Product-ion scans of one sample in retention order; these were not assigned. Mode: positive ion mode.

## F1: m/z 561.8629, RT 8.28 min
MZ=85.0998|INT=21; MZ=124.9989|INT=20; MZ=133.0804|INT=23; MZ=169.0240|INT=54; MZ=177.1113|INT=59; MZ=195.1366|INT=20; MZ=238.1737|INT=17; MZ=257.0721|INT=24; MZ=260.0283|INT=17; MZ=261.1115|INT=50; MZ=281.1328|INT=17; MZ=293.1620|INT=16; MZ=301.1083|INT=24; MZ=319.1948|INT=18; MZ=325.1949|INT=65; MZ=337.1074|INT=29; MZ=351.2542|INT=17; MZ=353.7130|INT=18; MZ=364.2048|INT=16; MZ=411.1306|INT=16; MZ=417.2371|INT=16; MZ=433.1760|INT=34; MZ=473.3040|INT=18; MZ=483.2723|INT=48; MZ=499.1930|INT=23; MZ=521.2278|INT=28; MZ=525.3129|INT=19; MZ=543.2115|INT=37; MZ=553.3505|INT=23; MZ=553.8510|INT=50; MZ=554.3615|INT=29; MZ=559.3732|INT=100; MZ=559.4211|INT=46

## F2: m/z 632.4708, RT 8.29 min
MZ=117.0845|INT=12; MZ=123.0797|INT=12; MZ=133.0858|INT=29; MZ=147.0846|INT=21; MZ=149.0600|INT=23; MZ=163.0782|INT=24; MZ=177.1135|INT=24; MZ=200.1326|INT=15; MZ=217.1283|INT=12; MZ=221.1355|INT=13; MZ=261.1089|INT=14; MZ=279.0650|INT=13; MZ=287.1566|INT=20; MZ=289.2520|INT=21; MZ=333.2776|INT=35; MZ=335.2112|INT=13; MZ=337.1096|INT=20; MZ=338.1028|INT=23; MZ=365.1328|INT=23; MZ=383.2820|INT=15; MZ=445.3047|INT=16; MZ=489.3400|INT=23; MZ=490.3366|INT=18; MZ=533.2469|INT=13; MZ=533.3600|INT=21; MZ=559.3746|INT=26; MZ=577.3860|INT=19; MZ=578.4078|INT=12; MZ=595.3221|INT=19; MZ=598.3870|INT=12; MZ=613.3911|INT=24; MZ=621.4193|INT=18; MZ=629.3837|INT=16; MZ=629.4767|INT=13; MZ=630.3824|INT=100; MZ=630.8827|INT=93

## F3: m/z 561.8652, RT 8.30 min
MZ=85.0979|INT=23; MZ=133.0845|INT=50; MZ=141.1638|INT=39; MZ=151.0126|INT=33; MZ=169.0333|INT=32; MZ=193.1185|INT=31; MZ=197.1226|INT=24; MZ=206.0712|INT=36; MZ=213.0540|INT=61; MZ=240.0678|INT=25; MZ=248.1671|INT=26; MZ=261.1090|INT=24; MZ=272.1285|INT=22; MZ=297.0637|INT=22; MZ=301.1085|INT=35; MZ=305.1585|INT=22; MZ=323.0812|INT=34; MZ=325.1927|INT=54; MZ=337.1084|INT=42; MZ=367.1134|INT=35; MZ=383.3397|INT=22; MZ=386.2094|INT=29; MZ=389.1496|INT=42; MZ=411.1360|INT=25; MZ=433.1867|INT=32; MZ=472.2808|INT=33; MZ=477.2051|INT=40; MZ=478.2056|INT=22; MZ=517.3492|INT=37; MZ=518.3427|INT=28; MZ=553.3441|INT=64; MZ=553.8572|INT=43; MZ=559.3903|INT=100

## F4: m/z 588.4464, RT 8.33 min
MZ=411.3609|INT=100; MZ=412.3631|INT=15; MZ=586.3554|INT=5

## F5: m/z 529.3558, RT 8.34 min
MZ=85.1096|INT=10; MZ=89.0538|INT=15; MZ=90.0645|INT=10; MZ=117.0953|INT=12; MZ=125.1455|INT=11; MZ=133.0902|INT=9; MZ=135.1206|INT=21; MZ=141.1165|INT=9; MZ=164.1517|INT=10; MZ=164.9160|INT=10; MZ=165.0928|INT=10; MZ=169.0259|INT=16; MZ=169.1207|INT=10; MZ=189.1568|INT=11; MZ=191.1413|INT=9; MZ=193.1596|INT=10; MZ=245.1853|INT=13; MZ=273.0268|INT=12; MZ=287.1946|INT=11; MZ=313.2112|INT=21; MZ=319.1162|INT=13; MZ=337.1108|INT=9; MZ=379.2335|INT=11; MZ=389.1538|INT=13; MZ=397.2712|INT=20; MZ=398.2687|INT=14; MZ=404.2635|INT=10; MZ=419.2756|INT=11; MZ=429.2548|INT=10; MZ=431.2887|INT=19; MZ=439.2740|INT=10; MZ=459.2779|INT=16; MZ=510.2783|INT=11; MZ=527.3485|INT=19; MZ=527.3927|INT=13; MZ=529.3522|INT=100

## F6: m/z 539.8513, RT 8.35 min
MZ=89.0569|INT=28; MZ=99.1203|INT=19; MZ=113.1301|INT=15; MZ=123.1145|INT=16; MZ=124.0885|INT=23; MZ=133.0878|INT=98; MZ=134.0905|INT=17; MZ=141.1628|INT=18; MZ=147.1052|INT=22; MZ=162.1213|INT=15; MZ=167.1214|INT=18; MZ=169.0216|INT=28; MZ=177.1138|INT=100; MZ=189.1668|INT=18; MZ=221.1317|INT=26; MZ=243.1720|INT=17; MZ=283.1787|INT=17; MZ=287.2283|INT=15; MZ=327.1995|INT=46; MZ=337.0989|INT=26; MZ=357.2523|INT=33; MZ=389.1548|INT=21; MZ=411.1321|INT=23; MZ=433.1829|INT=16; MZ=455.1612|INT=20; MZ=495.3528|INT=15; MZ=499.1800|INT=15; MZ=499.3297|INT=15; MZ=507.3644|INT=17; MZ=522.5260|INT=15; MZ=523.4214|INT=27; MZ=531.8363|INT=20; MZ=537.3133|INT=15; MZ=537.3929|INT=30

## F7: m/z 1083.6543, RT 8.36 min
MZ=100.1154|INT=5; MZ=164.9229|INT=6; MZ=293.1956|INT=6; MZ=337.2067|INT=5; MZ=345.1966|INT=6; MZ=355.2198|INT=6; MZ=361.1978|INT=5; MZ=395.3586|INT=5; MZ=397.3680|INT=5; MZ=422.8716|INT=5; MZ=440.2851|INT=6; MZ=445.3587|INT=5; MZ=472.3500|INT=6; MZ=491.3281|INT=9; MZ=493.2829|INT=8; MZ=495.2556|INT=8; MZ=496.2581|INT=5; MZ=517.3819|INT=6; MZ=542.4135|INT=5; MZ=605.6874|INT=8; MZ=612.2608|INT=5; MZ=613.4008|INT=5; MZ=619.4203|INT=5; MZ=715.8346|INT=5; MZ=716.3715|INT=5; MZ=718.6630|INT=8; MZ=754.5601|INT=5; MZ=773.4283|INT=5; MZ=792.3585|INT=10; MZ=816.3585|INT=5; MZ=863.3925|INT=5; MZ=900.4254|INT=5; MZ=1062.6837|INT=5; MZ=1069.9415|INT=6; MZ=1081.6858|INT=5; MZ=1083.6515|INT=100

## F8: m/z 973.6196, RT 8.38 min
MZ=141.1591|INT=4; MZ=229.2142|INT=5; MZ=324.8546|INT=4; MZ=411.3543|INT=4; MZ=429.0425|INT=5; MZ=457.0300|INT=4; MZ=475.2552|INT=3; MZ=495.2536|INT=10; MZ=499.3690|INT=30; MZ=499.4215|INT=5; MZ=500.3867|INT=3; MZ=501.3544|INT=5; MZ=505.3382|INT=3; MZ=507.6172|INT=4; MZ=513.3717|INT=4; MZ=535.8120|INT=4; MZ=579.2921|INT=4; MZ=585.0742|INT=5; MZ=591.3566|INT=4; MZ=593.2751|INT=4; MZ=593.9374|INT=4; MZ=603.2989|INT=4; MZ=617.7939|INT=4; MZ=637.3828|INT=4; MZ=669.7868|INT=3; MZ=734.3812|INT=5; MZ=789.5304|INT=3; MZ=864.5389|INT=5; MZ=907.5964|INT=4; MZ=952.6324|INT=18; MZ=953.6648|INT=6; MZ=954.6659|INT=4; MZ=969.5492|INT=4; MZ=969.6094|INT=7; MZ=971.4727|INT=4; MZ=973.6160|INT=100

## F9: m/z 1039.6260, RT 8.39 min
MZ=85.0628|INT=2; MZ=123.1174|INT=3; MZ=131.0724|INT=3; MZ=133.0860|INT=3; MZ=157.1378|INT=3; MZ=189.1121|INT=2; MZ=267.1512|INT=2; MZ=276.1663|INT=2; MZ=279.1270|INT=2; MZ=411.3531|INT=2; MZ=412.3746|INT=3; MZ=421.7579|INT=3; MZ=447.3479|INT=4; MZ=450.3945|INT=3; MZ=451.9063|INT=3; MZ=465.3408|INT=3; MZ=492.3390|INT=3; MZ=499.3691|INT=4; MZ=515.3228|INT=3; MZ=545.4617|INT=3; MZ=551.3694|INT=3; MZ=563.3826|INT=2; MZ=575.3577|INT=3; MZ=587.2911|INT=2; MZ=609.3884|INT=2; MZ=628.5576|INT=3; MZ=629.4723|INT=3; MZ=633.5587|INT=3; MZ=706.3307|INT=4; MZ=732.6042|INT=2; MZ=754.3846|INT=2; MZ=759.8803|INT=2; MZ=790.8810|INT=3; MZ=936.6010|INT=2; MZ=944.4279|INT=3; MZ=1039.6268|INT=100

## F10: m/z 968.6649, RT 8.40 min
MZ=127.1088|INT=6; MZ=141.1672|INT=6; MZ=185.1896|INT=8; MZ=224.1329|INT=6; MZ=265.1688|INT=9; MZ=273.2405|INT=16; MZ=274.2453|INT=8; MZ=331.0828|INT=6; MZ=396.1634|INT=7; MZ=398.2538|INT=7; MZ=423.3233|INT=7; MZ=426.7404|INT=9; MZ=449.2549|INT=6; MZ=461.3126|INT=8; MZ=478.3332|INT=6; MZ=485.2930|INT=6; MZ=494.2764|INT=6; MZ=495.2514|INT=18; MZ=497.2589|INT=12; MZ=497.3553|INT=10; MZ=499.3845|INT=15; MZ=500.3693|INT=10; MZ=516.4575|INT=6; MZ=529.3171|INT=7; MZ=549.3325|INT=6; MZ=573.4038|INT=7; MZ=591.3589|INT=7; MZ=635.3762|INT=10; MZ=679.4008|INT=6; MZ=680.3929|INT=6; MZ=727.5402|INT=10; MZ=811.4744|INT=6; MZ=951.6367|INT=100; MZ=952.6409|INT=87; MZ=953.6443|INT=26; MZ=965.6057|INT=12

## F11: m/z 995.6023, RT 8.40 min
MZ=135.0993|INT=3; MZ=167.1412|INT=4; MZ=219.1333|INT=3; MZ=233.1633|INT=4; MZ=235.1015|INT=3; MZ=249.1528|INT=5; MZ=289.1757|INT=4; MZ=297.2109|INT=4; MZ=335.2186|INT=4; MZ=337.1075|INT=4; MZ=354.2194|INT=4; MZ=402.8331|INT=6; MZ=408.3489|INT=3; MZ=413.3656|INT=4; MZ=517.3454|INT=3; MZ=523.3525|INT=3; MZ=527.3389|INT=4; MZ=531.3654|INT=3; MZ=542.7951|INT=3; MZ=550.7601|INT=3; MZ=564.3115|INT=3; MZ=585.3051|INT=3; MZ=623.3690|INT=4; MZ=628.2978|INT=3; MZ=661.9797|INT=4; MZ=665.4861|INT=3; MZ=669.3109|INT=4; MZ=671.3714|INT=3; MZ=756.4737|INT=3; MZ=772.8964|INT=6; MZ=795.4058|INT=3; MZ=856.3436|INT=3; MZ=906.3958|INT=3; MZ=993.5709|INT=3; MZ=993.6506|INT=4; MZ=995.5987|INT=100

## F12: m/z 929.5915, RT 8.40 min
MZ=149.1254|INT=3; MZ=151.0796|INT=4; MZ=160.1166|INT=3; MZ=179.1135|INT=3; MZ=211.0934|INT=3; MZ=229.2215|INT=7; MZ=327.1512|INT=3; MZ=327.2165|INT=3; MZ=337.1054|INT=10; MZ=351.2067|INT=3; MZ=385.4152|INT=4; MZ=413.3729|INT=3; MZ=425.2248|INT=4; MZ=453.2895|INT=4; MZ=469.3470|INT=3; MZ=473.3271|INT=4; MZ=487.5730|INT=4; MZ=489.3013|INT=3; MZ=498.2660|INT=4; MZ=498.3220|INT=3; MZ=499.3988|INT=5; MZ=500.3694|INT=3; MZ=517.2472|INT=4; MZ=519.3657|INT=3; MZ=551.3429|INT=4; MZ=552.2842|INT=3; MZ=577.4137|INT=4; MZ=587.3220|INT=3; MZ=615.4139|INT=3; MZ=747.4211|INT=4; MZ=839.2527|INT=3; MZ=908.6043|INT=11; MZ=909.6127|INT=5; MZ=927.4539|INT=12; MZ=927.5771|INT=3; MZ=929.5939|INT=100

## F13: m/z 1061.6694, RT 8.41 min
MZ=153.0523|INT=6; MZ=155.0863|INT=6; MZ=169.1207|INT=5; MZ=173.0970|INT=4; MZ=175.0932|INT=7; MZ=305.2054|INT=6; MZ=315.2910|INT=10; MZ=321.2390|INT=4; MZ=337.0967|INT=7; MZ=363.2101|INT=6; MZ=379.0046|INT=6; MZ=401.7150|INT=4; MZ=411.3570|INT=7; MZ=442.7346|INT=5; MZ=471.3450|INT=4; MZ=497.2698|INT=5; MZ=497.3578|INT=4; MZ=583.3115|INT=4; MZ=587.2782|INT=9; MZ=597.3074|INT=5; MZ=615.4175|INT=9; MZ=641.3068|INT=9; MZ=642.3295|INT=4; MZ=642.5123|INT=4; MZ=735.3660|INT=6; MZ=809.9406|INT=4; MZ=848.4097|INT=4; MZ=914.5307|INT=4; MZ=1039.6992|INT=8; MZ=1040.7009|INT=19; MZ=1041.6827|INT=9; MZ=1042.7007|INT=10; MZ=1043.6932|INT=8; MZ=1057.6699|INT=5; MZ=1058.7925|INT=5; MZ=1061.6753|INT=100

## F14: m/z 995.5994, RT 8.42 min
MZ=89.0584|INT=3; MZ=109.0633|INT=3; MZ=121.1009|INT=3; MZ=133.0859|INT=3; MZ=141.1630|INT=2; MZ=211.2418|INT=2; MZ=233.0721|INT=3; MZ=248.1244|INT=3; MZ=275.1977|INT=4; MZ=284.1777|INT=3; MZ=305.3253|INT=2; MZ=353.2569|INT=3; MZ=406.3192|INT=2; MZ=407.3176|INT=3; MZ=413.3323|INT=3; MZ=434.8865|INT=2; MZ=459.2676|INT=3; MZ=462.8544|INT=4; MZ=462.9870|INT=3; MZ=478.2365|INT=3; MZ=483.3709|INT=5; MZ=497.2737|INT=4; MZ=515.3014|INT=2; MZ=552.3013|INT=3; MZ=559.9488|INT=4; MZ=591.2847|INT=5; MZ=631.4012|INT=2; MZ=639.3028|INT=4; MZ=658.3124|INT=3; MZ=666.4829|INT=2; MZ=678.3511|INT=3; MZ=707.5007|INT=2; MZ=991.4639|INT=3; MZ=993.5486|INT=2; MZ=993.6555|INT=3; MZ=995.5999|INT=100

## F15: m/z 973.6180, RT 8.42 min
MZ=109.0562|INT=3; MZ=133.0821|INT=4; MZ=141.0924|INT=3; MZ=143.0897|INT=3; MZ=164.9182|INT=4; MZ=178.1193|INT=3; MZ=216.1838|INT=3; MZ=282.1688|INT=3; MZ=306.1862|INT=3; MZ=307.1728|INT=3; MZ=365.1359|INT=5; MZ=386.1972|INT=3; MZ=411.3616|INT=3; MZ=456.4663|INT=3; MZ=469.3266|INT=4; MZ=495.2683|INT=4; MZ=497.2633|INT=4; MZ=498.2737|INT=3; MZ=499.3618|INT=6; MZ=500.3652|INT=3; MZ=514.3492|INT=3; MZ=530.3502|INT=3; MZ=571.3347|INT=3; MZ=575.8950|INT=3; MZ=615.4313|INT=3; MZ=622.4271|INT=3; MZ=743.4759|INT=3; MZ=847.4575|INT=3; MZ=907.5472|INT=3; MZ=951.6306|INT=3; MZ=951.7034|INT=3; MZ=952.6266|INT=17; MZ=953.6390|INT=8; MZ=954.6479|INT=3; MZ=970.6074|INT=3; MZ=973.6194|INT=100

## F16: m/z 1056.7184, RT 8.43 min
MZ=85.0986|INT=7; MZ=161.1129|INT=10; MZ=177.1124|INT=10; MZ=179.1362|INT=8; MZ=185.1911|INT=7; MZ=194.1216|INT=6; MZ=221.0930|INT=7; MZ=222.1343|INT=10; MZ=224.8710|INT=9; MZ=227.1637|INT=7; MZ=229.2132|INT=11; MZ=265.1695|INT=11; MZ=273.2440|INT=9; MZ=294.2202|INT=7; MZ=295.1514|INT=7; MZ=333.2086|INT=6; MZ=338.1016|INT=7; MZ=413.3801|INT=7; MZ=437.2477|INT=8; MZ=449.3416|INT=7; MZ=457.2365|INT=10; MZ=463.3514|INT=7; MZ=463.3875|INT=7; MZ=497.3327|INT=8; MZ=499.3823|INT=13; MZ=555.2529|INT=7; MZ=569.3287|INT=9; MZ=591.3519|INT=10; MZ=597.2941|INT=9; MZ=615.4196|INT=13; MZ=746.0373|INT=7; MZ=1039.6844|INT=100; MZ=1040.6924|INT=77; MZ=1041.6873|INT=26; MZ=1054.5726|INT=9; MZ=1054.6321|INT=13

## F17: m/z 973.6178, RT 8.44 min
MZ=98.9850|INT=3; MZ=151.1103|INT=3; MZ=157.1046|INT=4; MZ=163.0764|INT=3; MZ=177.1130|INT=5; MZ=220.1262|INT=2; MZ=233.1522|INT=3; MZ=257.0754|INT=3; MZ=271.2587|INT=3; MZ=311.2870|INT=3; MZ=372.2118|INT=3; MZ=382.4178|INT=4; MZ=392.8995|INT=4; MZ=401.3445|INT=3; MZ=410.4725|INT=3; MZ=415.2664|INT=3; MZ=442.2558|INT=3; MZ=494.3703|INT=3; MZ=497.2653|INT=6; MZ=499.3754|INT=8; MZ=500.3753|INT=6; MZ=501.2480|INT=3; MZ=503.3069|INT=3; MZ=553.9163|INT=3; MZ=556.2554|INT=3; MZ=585.6339|INT=3; MZ=604.2747|INT=3; MZ=615.3557|INT=3; MZ=667.9496|INT=3; MZ=684.3756|INT=3; MZ=951.6269|INT=3; MZ=952.6425|INT=19; MZ=953.6498|INT=11; MZ=954.6223|INT=3; MZ=971.5465|INT=3; MZ=973.6187|INT=100

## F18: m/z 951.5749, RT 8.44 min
MZ=91.0546|INT=3; MZ=91.1240|INT=4; MZ=117.0663|INT=2; MZ=121.1045|INT=3; MZ=167.0324|INT=2; MZ=169.0331|INT=2; MZ=221.1309|INT=2; MZ=253.1923|INT=3; MZ=262.9791|INT=2; MZ=277.2236|INT=2; MZ=292.2128|INT=2; MZ=313.2107|INT=2; MZ=358.8510|INT=4; MZ=359.1452|INT=2; MZ=375.1228|INT=3; MZ=383.2708|INT=3; MZ=403.2957|INT=3; MZ=428.2307|INT=3; MZ=452.2772|INT=2; MZ=479.4101|INT=3; MZ=483.3854|INT=5; MZ=495.4258|INT=3; MZ=509.1877|INT=2; MZ=513.3595|INT=3; MZ=531.3514|INT=3; MZ=588.0258|INT=4; MZ=598.3825|INT=3; MZ=652.3569|INT=3; MZ=706.6962|INT=3; MZ=749.3102|INT=3; MZ=783.6097|INT=3; MZ=883.3961|INT=2; MZ=948.5641|INT=3; MZ=948.6355|INT=3; MZ=949.5762|INT=3; MZ=951.5754|INT=100

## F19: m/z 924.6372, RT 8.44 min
MZ=177.1115|INT=5; MZ=503.2973|INT=3; MZ=591.3477|INT=3; MZ=907.6070|INT=24; MZ=908.6131|INT=12; MZ=909.6232|INT=4; MZ=922.0099|INT=100; MZ=923.0170|INT=24

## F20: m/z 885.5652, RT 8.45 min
MZ=128.1473|INT=3; MZ=151.1091|INT=4; MZ=193.1168|INT=5; MZ=232.9890|INT=3; MZ=245.1439|INT=3; MZ=247.1580|INT=2; MZ=249.0565|INT=3; MZ=283.0138|INT=3; MZ=285.2218|INT=4; MZ=286.1799|INT=3; MZ=289.3617|INT=4; MZ=327.2007|INT=3; MZ=337.1031|INT=3; MZ=341.3127|INT=2; MZ=407.2772|INT=3; MZ=411.2420|INT=3; MZ=417.2793|INT=3; MZ=441.3273|INT=3; MZ=462.3379|INT=3; MZ=462.3681|INT=3; MZ=491.3643|INT=3; MZ=499.3626|INT=3; MZ=533.3594|INT=4; MZ=534.3698|INT=3; MZ=554.3439|INT=3; MZ=591.2506|INT=3; MZ=603.6232|INT=3; MZ=612.3197|INT=3; MZ=615.4196|INT=3; MZ=725.4215|INT=3; MZ=729.3500|INT=3; MZ=859.5129|INT=3; MZ=864.5867|INT=6; MZ=882.6631|INT=3; MZ=883.4840|INT=4; MZ=885.5660|INT=100

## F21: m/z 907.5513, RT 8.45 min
MZ=142.1669|INT=4; MZ=175.0986|INT=8; MZ=229.2145|INT=6; MZ=229.2691|INT=4; MZ=239.1588|INT=4; MZ=265.1573|INT=3; MZ=307.1907|INT=3; MZ=317.1091|INT=4; MZ=337.1032|INT=4; MZ=339.2416|INT=4; MZ=361.8769|INT=4; MZ=363.1398|INT=3; MZ=374.0120|INT=4; MZ=393.0214|INT=4; MZ=403.2813|INT=5; MZ=413.6707|INT=4; MZ=427.7054|INT=4; MZ=432.7326|INT=5; MZ=445.2761|INT=3; MZ=454.3490|INT=4; MZ=483.3790|INT=3; MZ=493.3121|INT=4; MZ=565.3182|INT=4; MZ=567.3043|INT=4; MZ=567.9487|INT=4; MZ=573.6169|INT=4; MZ=591.3116|INT=4; MZ=613.2759|INT=4; MZ=643.2729|INT=4; MZ=665.3660|INT=4; MZ=675.4650|INT=3; MZ=865.4413|INT=4; MZ=904.5476|INT=7; MZ=904.6753|INT=5; MZ=905.5469|INT=6; MZ=907.5463|INT=100

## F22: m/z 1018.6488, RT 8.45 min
MZ=101.0593|INT=7; MZ=101.0944|INT=7; MZ=214.1372|INT=9; MZ=233.1524|INT=9; MZ=273.2509|INT=7; MZ=285.1594|INT=6; MZ=295.2041|INT=7; MZ=297.2101|INT=7; MZ=323.0012|INT=9; MZ=338.0950|INT=7; MZ=351.2054|INT=10; MZ=354.2278|INT=6; MZ=367.1171|INT=9; MZ=466.4344|INT=9; MZ=471.3224|INT=6; MZ=485.8578|INT=7; MZ=499.3750|INT=12; MZ=500.3825|INT=11; MZ=513.3644|INT=11; MZ=545.2983|INT=10; MZ=545.3592|INT=8; MZ=552.4738|INT=7; MZ=558.2437|INT=6; MZ=582.2973|INT=11; MZ=593.1102|INT=11; MZ=683.6244|INT=7; MZ=951.5681|INT=10; MZ=953.5828|INT=6; MZ=997.6699|INT=27; MZ=998.6685|INT=13; MZ=1014.4990|INT=7; MZ=1014.5870|INT=6; MZ=1015.5023|INT=10; MZ=1015.6873|INT=6; MZ=1016.6246|INT=11; MZ=1018.6559|INT=100

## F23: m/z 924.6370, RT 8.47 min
MZ=133.0891|INT=4; MZ=134.0863|INT=3; MZ=141.1642|INT=5; MZ=273.2389|INT=5; MZ=415.2388|INT=4; MZ=547.3521|INT=4; MZ=591.3486|INT=5; MZ=592.3546|INT=4; MZ=767.4495|INT=4; MZ=907.6093|INT=52; MZ=907.7186|INT=3; MZ=908.6082|INT=13; MZ=909.6183|INT=5; MZ=922.0105|INT=100; MZ=923.0087|INT=31

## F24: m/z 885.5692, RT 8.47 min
MZ=125.0966|INT=2; MZ=133.0858|INT=4; MZ=139.0777|INT=2; MZ=189.1102|INT=2; MZ=201.1133|INT=2; MZ=269.2393|INT=2; MZ=271.1620|INT=2; MZ=278.2200|INT=2; MZ=282.2817|INT=2; MZ=295.2405|INT=2; MZ=339.2419|INT=2; MZ=365.1531|INT=2; MZ=399.2404|INT=3; MZ=411.1307|INT=2; MZ=428.2429|INT=2; MZ=433.3032|INT=2; MZ=439.2488|INT=2; MZ=445.3096|INT=2; MZ=459.2780|INT=3; MZ=466.3148|INT=2; MZ=488.1262|INT=2; MZ=489.3405|INT=3; MZ=497.2775|INT=2; MZ=517.3303|INT=2; MZ=530.3077|INT=2; MZ=533.3846|INT=2; MZ=537.3267|INT=2; MZ=572.2968|INT=2; MZ=577.3775|INT=2; MZ=595.3276|INT=3; MZ=627.5353|INT=2; MZ=716.7479|INT=2; MZ=864.5909|INT=5; MZ=865.5839|INT=5; MZ=883.6000|INT=2; MZ=885.5663|INT=100

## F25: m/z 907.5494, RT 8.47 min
MZ=124.9925|INT=3; MZ=127.0734|INT=3; MZ=133.0889|INT=5; MZ=149.0546|INT=4; MZ=161.1329|INT=6; MZ=177.1090|INT=6; MZ=187.1974|INT=3; MZ=202.0970|INT=3; MZ=211.2419|INT=3; MZ=213.1157|INT=3; MZ=221.1329|INT=3; MZ=239.0661|INT=3; MZ=271.1415|INT=3; MZ=315.2939|INT=4; MZ=368.8386|INT=3; MZ=396.3813|INT=3; MZ=403.2982|INT=3; MZ=417.2463|INT=3; MZ=458.3337|INT=4; MZ=458.8195|INT=3; MZ=488.2772|INT=3; MZ=509.2682|INT=3; MZ=538.3491|INT=3; MZ=567.3266|INT=3; MZ=579.2639|INT=3; MZ=613.2700|INT=3; MZ=626.9432|INT=3; MZ=629.9814|INT=3; MZ=654.3191|INT=3; MZ=815.3992|INT=3; MZ=835.8845|INT=3; MZ=903.5747|INT=3; MZ=904.5989|INT=3; MZ=905.5485|INT=3; MZ=905.5950|INT=4; MZ=907.5510|INT=100

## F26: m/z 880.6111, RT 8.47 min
MZ=93.0788|INT=5; MZ=118.0774|INT=6; MZ=133.0834|INT=19; MZ=141.1646|INT=9; MZ=177.1107|INT=9; MZ=179.1432|INT=5; MZ=185.1905|INT=6; MZ=213.0517|INT=7; MZ=221.1345|INT=13; MZ=227.1227|INT=9; MZ=229.2161|INT=7; MZ=273.2420|INT=17; MZ=301.1108|INT=10; MZ=351.2357|INT=7; MZ=397.2363|INT=6; MZ=417.2911|INT=5; MZ=423.2487|INT=5; MZ=437.8612|INT=5; MZ=455.3501|INT=6; MZ=459.2677|INT=7; MZ=469.2147|INT=5; MZ=503.3123|INT=7; MZ=509.4020|INT=5; MZ=537.2921|INT=9; MZ=547.3145|INT=5; MZ=591.3610|INT=9; MZ=661.3810|INT=5; MZ=707.4623|INT=5; MZ=859.5173|INT=6; MZ=863.5836|INT=100; MZ=864.5897|INT=55; MZ=865.5996|INT=14; MZ=877.5505|INT=8; MZ=878.5200|INT=9; MZ=878.5762|INT=8; MZ=880.6140|INT=8

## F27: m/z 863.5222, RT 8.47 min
MZ=107.0713|INT=3; MZ=127.1107|INT=4; MZ=133.0835|INT=4; MZ=153.0545|INT=3; MZ=165.0902|INT=3; MZ=186.2023|INT=3; MZ=191.1060|INT=4; MZ=232.1257|INT=5; MZ=233.0898|INT=3; MZ=265.1605|INT=3; MZ=271.1128|INT=3; MZ=276.2291|INT=3; MZ=284.2020|INT=3; MZ=289.1346|INT=4; MZ=305.2416|INT=4; MZ=376.1854|INT=3; MZ=419.1529|INT=4; MZ=423.2775|INT=3; MZ=424.1698|INT=3; MZ=441.2305|INT=3; MZ=455.3516|INT=3; MZ=479.3341|INT=4; MZ=481.3340|INT=3; MZ=497.3513|INT=3; MZ=503.6799|INT=4; MZ=514.3381|INT=3; MZ=523.3069|INT=4; MZ=542.3854|INT=3; MZ=547.3427|INT=5; MZ=549.2980|INT=5; MZ=780.5463|INT=4; MZ=809.3625|INT=3; MZ=860.5373|INT=4; MZ=861.5270|INT=6; MZ=861.6324|INT=3; MZ=863.5221|INT=100

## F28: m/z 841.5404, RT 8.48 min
MZ=91.0523|INT=3; MZ=125.0038|INT=3; MZ=151.1120|INT=3; MZ=169.0264|INT=3; MZ=169.1162|INT=3; MZ=184.0732|INT=5; MZ=193.1162|INT=5; MZ=206.0981|INT=3; MZ=209.1480|INT=3; MZ=245.1846|INT=3; MZ=293.1740|INT=3; MZ=327.1920|INT=3; MZ=337.1020|INT=4; MZ=365.1370|INT=3; MZ=369.2862|INT=4; MZ=411.1371|INT=6; MZ=432.2656|INT=3; MZ=450.2568|INT=3; MZ=469.3242|INT=3; MZ=471.3440|INT=3; MZ=489.3410|INT=6; MZ=497.2700|INT=3; MZ=497.3584|INT=5; MZ=499.3702|INT=3; MZ=499.4055|INT=6; MZ=523.2942|INT=6; MZ=529.3384|INT=3; MZ=533.3661|INT=3; MZ=534.3663|INT=4; MZ=551.3059|INT=5; MZ=577.4049|INT=3; MZ=821.5711|INT=3; MZ=837.4756|INT=3; MZ=839.4370|INT=3; MZ=839.5592|INT=5; MZ=841.5413|INT=100

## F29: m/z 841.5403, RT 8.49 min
MZ=133.0849|INT=2; MZ=202.8642|INT=2; MZ=211.1282|INT=2; MZ=284.1743|INT=2; MZ=289.9275|INT=2; MZ=311.2402|INT=2; MZ=365.1308|INT=3; MZ=411.1408|INT=5; MZ=413.3282|INT=2; MZ=413.3810|INT=2; MZ=441.2620|INT=2; MZ=455.1620|INT=3; MZ=471.3040|INT=2; MZ=483.3827|INT=3; MZ=489.3454|INT=5; MZ=495.2582|INT=5; MZ=495.3251|INT=2; MZ=497.2740|INT=2; MZ=497.3569|INT=3; MZ=499.1831|INT=2; MZ=499.3254|INT=2; MZ=499.3762|INT=5; MZ=529.3494|INT=2; MZ=533.3745|INT=2; MZ=534.3610|INT=3; MZ=578.5115|INT=2; MZ=597.4769|INT=2; MZ=688.5389|INT=2; MZ=702.3854|INT=2; MZ=754.4785|INT=2; MZ=783.4848|INT=2; MZ=820.5667|INT=6; MZ=821.5426|INT=2; MZ=839.5063|INT=2; MZ=839.5610|INT=5; MZ=841.5384|INT=100

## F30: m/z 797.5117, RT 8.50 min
MZ=133.0919|INT=2; MZ=141.1622|INT=3; MZ=147.1151|INT=2; MZ=177.1143|INT=4; MZ=184.0751|INT=11; MZ=189.1070|INT=3; MZ=254.1393|INT=3; MZ=274.2388|INT=4; MZ=303.1376|INT=3; MZ=323.0917|INT=2; MZ=325.1964|INT=3; MZ=327.2916|INT=3; MZ=337.1080|INT=15; MZ=365.1288|INT=8; MZ=367.1041|INT=4; MZ=367.1400|INT=2; MZ=369.2846|INT=3; MZ=427.2614|INT=2; MZ=455.3367|INT=4; MZ=461.1751|INT=2; MZ=481.3616|INT=4; MZ=483.3783|INT=25; MZ=484.3788|INT=7; MZ=489.3407|INT=9; MZ=490.3367|INT=2; MZ=491.3371|INT=4; MZ=507.3276|INT=3; MZ=533.3641|INT=5; MZ=732.3738|INT=2; MZ=776.5261|INT=3; MZ=793.5414|INT=2; MZ=794.4349|INT=3; MZ=795.4589|INT=3; MZ=795.5223|INT=3; MZ=795.5596|INT=3; MZ=797.5153|INT=100

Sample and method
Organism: Homo sapiens
Instrument: maXis
Study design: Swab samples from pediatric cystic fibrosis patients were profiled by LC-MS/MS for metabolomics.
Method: maXis LC-MS/MS
Clinical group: pediatric cystic fibrosis
Title: Pediatric CF samples
